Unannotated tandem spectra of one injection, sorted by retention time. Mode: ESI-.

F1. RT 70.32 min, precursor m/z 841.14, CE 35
strong (>30%): 491.47 739.12 783.66 809.64 813.33 823.01 825.92 838.73
medium (5-30%): 586.41 639.11 655.19 766.96 794.65 804.50

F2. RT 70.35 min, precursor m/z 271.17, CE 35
strong (>30%): 227.25 253.23 255.17
medium (5-30%): 209.33 211.33 225.30 235.28
weak (<5%): 93.00 129.20 167.05 199.34 200.87 243.26

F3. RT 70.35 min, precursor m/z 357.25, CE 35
strong (>30%): 339.26
medium (5-30%): 311.06 323.20 341.18
weak (<5%): 170.99 297.50 299.35 313.21 320.98

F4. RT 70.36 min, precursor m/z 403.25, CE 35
strong (>30%): 339.05 357.26 385.13
medium (5-30%): 212.79 219.07 231.05 245.09 259.19 287.20 289.35 316.64 331.57 335.32 339.69 341.75 359.17 366.32 367.30 369.98 372.30 374.86 386.05
weak (<5%): 136.66 159.02 170.12 173.12 228.88 248.00 271.24 275.24 291.30 315.36 347.30 349.60 376.13 387.52

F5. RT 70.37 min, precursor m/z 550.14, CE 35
strong (>30%): 219.85 454.18 514.18
medium (5-30%): 201.80 284.84 349.88 469.17 477.64 496.32 504.11 531.93 532.90 533.63
weak (<5%): 218.77 280.03 306.04 317.35 388.34 435.62 462.36 486.33 497.64 501.38 504.71 511.19 513.17 523.56

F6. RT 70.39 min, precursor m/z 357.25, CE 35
strong (>30%): 339.32
medium (5-30%): 311.24 341.39
weak (<5%): 257.19 271.25 295.12 297.25 299.26 313.23 315.17 321.17 323.31 340.24

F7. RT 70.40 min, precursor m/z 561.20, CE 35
strong (>30%): 514.30 515.03 542.70
medium (5-30%): 229.95 230.90 261.50 306.95 344.88 393.20 416.93 447.35 453.71 465.29 471.31 475.33 488.17 497.76 499.86 518.09 523.17 529.57 543.37 544.12
weak (<5%): 193.29 257.10 464.14 466.39 492.91 518.90 525.27 531.73

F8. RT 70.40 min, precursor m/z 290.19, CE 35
strong (>30%): 271.20 272.27
weak (<5%): 274.33

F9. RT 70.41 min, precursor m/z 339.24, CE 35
strong (>30%): 321.26
medium (5-30%): 295.28 323.27
weak (<5%): 316.23 322.10

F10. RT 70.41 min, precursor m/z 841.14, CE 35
strong (>30%): 325.09 355.28 457.49 628.82 794.37 796.82 799.49 804.69 809.03
medium (5-30%): 656.15 669.18 730.19 743.79 750.68 779.45 789.49 797.59 817.42

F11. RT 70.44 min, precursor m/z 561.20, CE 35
strong (>30%): 514.28 515.38 516.77 525.39 543.05
medium (5-30%): 170.99 194.89 213.03 269.15 342.75 344.03 361.32 395.48 425.14 435.11 473.12 486.50 492.91 493.87 498.16 517.74 524.17 544.09 547.43
weak (<5%): 429.23 465.14 504.90

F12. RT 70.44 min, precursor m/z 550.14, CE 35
strong (>30%): 219.89 454.34 514.10
medium (5-30%): 201.93 453.43 503.53 504.15 505.19 506.54 512.14 518.38 531.29 532.19 540.79
weak (<5%): 184.88 266.11 279.02 364.44 408.37 420.09 459.99 476.33 479.11 534.15 535.14

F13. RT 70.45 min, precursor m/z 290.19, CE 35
strong (>30%): 271.22 272.22

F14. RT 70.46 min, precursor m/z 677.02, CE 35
strong (>30%): 617.32 658.96
medium (5-30%): 235.21 482.55 484.90 518.25 581.04 587.28 588.63 592.21 608.58 631.22 632.58 633.41 640.32 653.42 658.28
weak (<5%): 573.13 660.09

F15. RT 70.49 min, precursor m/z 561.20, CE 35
strong (>30%): 515.07 543.02
medium (5-30%): 230.91 239.12 268.97 282.14 347.13 372.51 390.42 424.27 465.32 479.09 488.94 490.53 498.42 500.60 507.94 513.99 517.51 523.10 543.62
weak (<5%): 426.95 481.58 524.44 533.17 542.16

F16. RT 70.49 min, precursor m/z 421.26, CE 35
strong (>30%): 278.84 325.19 339.34 357.09 375.02 376.38 385.07 392.45 403.05
medium (5-30%): 158.98 172.42 191.07 259.17 269.18 299.07 303.34 309.23 327.14 332.76 333.39 337.37 349.96 353.17 363.15 371.39 373.48 377.22 386.15 387.38 389.51 403.86
weak (<5%): 306.82 361.12 405.74

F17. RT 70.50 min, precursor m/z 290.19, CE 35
strong (>30%): 271.21 272.22
weak (<5%): 273.12 274.21

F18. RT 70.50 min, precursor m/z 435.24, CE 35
strong (>30%): 389.19 399.47 400.16 417.28
medium (5-30%): 222.86 287.05 301.13 305.01 309.48 335.39 339.42 350.37 353.19 377.76 407.16 412.97 415.00 434.95
weak (<5%): 241.30 242.91 298.87 302.91 321.06 364.29 373.49 381.36 390.95 420.07

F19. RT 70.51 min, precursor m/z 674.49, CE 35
strong (>30%): 628.23 656.53 664.95
medium (5-30%): 348.47 418.25 431.67 437.09 503.42 561.62 563.01 581.97 586.16 598.42 599.88 607.12 616.12 629.13 638.28 654.52
weak (<5%): 310.93 466.78 544.03 551.25 566.01 587.24 593.41 606.40 610.24 637.24 666.10

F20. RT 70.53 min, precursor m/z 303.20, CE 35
strong (>30%): 285.29
weak (<5%): 287.25

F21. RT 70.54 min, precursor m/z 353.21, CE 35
strong (>30%): 335.24
medium (5-30%): 259.07 337.32
weak (<5%): 241.32 275.76 307.11 311.23 317.26 319.42

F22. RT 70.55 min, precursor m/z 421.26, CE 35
strong (>30%): 357.46 375.19 403.19
medium (5-30%): 120.89 180.73 279.09 307.17 325.38 339.25 341.34 348.74 350.53 353.22 359.48 385.19 385.98 421.21
weak (<5%): 170.37 201.90 209.04 229.00 236.05 255.55 265.88 299.22 345.30 348.00 392.01 394.43 401.27 406.60

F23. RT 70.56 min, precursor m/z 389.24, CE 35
strong (>30%): 261.31 343.17 371.19
medium (5-30%): 201.06 205.24 229.12 247.23 257.28 275.14 285.27 292.93 295.11 301.09 309.36 325.31 335.19 339.44 345.04 346.40 347.38 353.24 354.23 360.33 372.59
weak (<5%): 143.23 157.19 172.95 189.14 199.43 218.96 233.27 277.53 280.94 305.33 329.47 355.18

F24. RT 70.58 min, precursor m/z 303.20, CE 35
strong (>30%): 285.22
weak (<5%): 287.36

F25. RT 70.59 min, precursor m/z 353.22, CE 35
strong (>30%): 335.35
medium (5-30%): 259.20 309.15 337.30
weak (<5%): 215.22 243.40 311.27 317.18

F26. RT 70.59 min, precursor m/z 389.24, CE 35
strong (>30%): 343.25 371.37
medium (5-30%): 175.02 201.09 202.94 219.13 239.28 241.23 247.33 261.11 275.13 293.06 294.06 314.13 321.29 329.14 345.19 346.28 353.21 354.06 359.13 361.03 373.28
weak (<5%): 173.07 205.06 233.34 249.16 263.26 295.26 307.01 309.50 313.42 337.30 339.40 355.30 372.32

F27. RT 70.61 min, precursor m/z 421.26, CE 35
strong (>30%): 347.17 357.21 375.13 403.24
medium (5-30%): 187.37 289.41 309.60 325.30 325.90 339.49 341.36 361.50 377.48 379.42 385.48 386.12 404.41 411.83 412.59
weak (<5%): 219.17 236.38 363.57 376.77 383.30 401.23

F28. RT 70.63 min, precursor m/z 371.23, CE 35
strong (>30%): 353.36
medium (5-30%): 325.30 335.33
weak (<5%): 240.94 287.21 309.29 311.42 327.17 337.39

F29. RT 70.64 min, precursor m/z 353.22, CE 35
strong (>30%): 335.31
medium (5-30%): 259.24 317.30 337.35
weak (<5%): 285.16 293.29 297.24 309.01 312.05

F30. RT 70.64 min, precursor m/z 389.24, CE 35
strong (>30%): 343.12 371.27
medium (5-30%): 247.11 257.12 275.13 289.25 292.71 293.44 327.17 337.37 344.47 345.21 353.20 355.31 360.99 369.49 372.32 380.69
weak (<5%): 145.23 191.10 229.18 233.15 259.96 261.07 273.45 303.18 314.79 321.16 329.38 331.06 339.53 346.36 346.99 351.93 373.57 375.32

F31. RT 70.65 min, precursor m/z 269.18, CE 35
strong (>30%): 251.23
medium (5-30%): 207.19 225.29 241.30
weak (<5%): 171.16 183.03 197.17 199.21 208.86 211.13 223.04

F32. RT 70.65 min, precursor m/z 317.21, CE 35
strong (>30%): 299.33
weak (<5%): 273.16

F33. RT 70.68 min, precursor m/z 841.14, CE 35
strong (>30%): 515.46 557.46 733.03 804.30 823.07 840.95
medium (5-30%): 290.90 430.37 492.00 499.14 570.02 657.19 739.81 777.15 794.64 796.60 797.27 805.04 821.89

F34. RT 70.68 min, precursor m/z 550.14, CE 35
strong (>30%): 219.77 454.27 514.23 531.91
medium (5-30%): 201.88 346.64 452.23 455.62 487.36 496.25 503.39 504.02 505.00 530.87 541.35
weak (<5%): 184.89 250.83 271.24 279.14 280.85 416.14 430.88 447.15 469.52 475.17 493.34 495.27 506.37 509.00 511.92

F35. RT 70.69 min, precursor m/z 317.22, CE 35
strong (>30%): 299.23
weak (<5%): 301.35

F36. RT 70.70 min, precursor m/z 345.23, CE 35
strong (>30%): 327.29
medium (5-30%): 283.31 309.21
weak (<5%): 199.19 249.18 272.71 285.39 301.97 311.32 326.31 329.39

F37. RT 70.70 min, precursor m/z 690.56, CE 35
strong (>30%): 405.83 504.19 506.06 522.47 557.96 593.41 614.16 622.16 632.65 644.08 654.21 672.27
medium (5-30%): 225.43 346.09 380.43 457.32 551.34 555.43 644.74 645.99 653.36 655.18 671.21 673.43 681.81 690.57

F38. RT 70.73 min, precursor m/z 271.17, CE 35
strong (>30%): 227.16 253.26 255.17
medium (5-30%): 155.10 211.17 225.26 235.13 243.31
weak (<5%): 93.00 99.09 140.99 212.96 217.25 241.18

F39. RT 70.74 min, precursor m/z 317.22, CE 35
strong (>30%): 299.23
weak (<5%): 255.19

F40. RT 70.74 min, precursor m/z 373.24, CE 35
strong (>30%): 327.17 355.26
medium (5-30%): 259.10 269.44 287.32 298.94 301.40 328.19 337.32 337.95 339.39 345.14 354.36 357.34
weak (<5%): 201.12 208.90 215.04 227.08 231.47 241.15 271.01 273.31 289.05 304.85 313.51 315.23 329.37 330.30

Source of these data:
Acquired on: LTQ-FT (Thermo Fisher Scientific)
Sample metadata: blank injection
Data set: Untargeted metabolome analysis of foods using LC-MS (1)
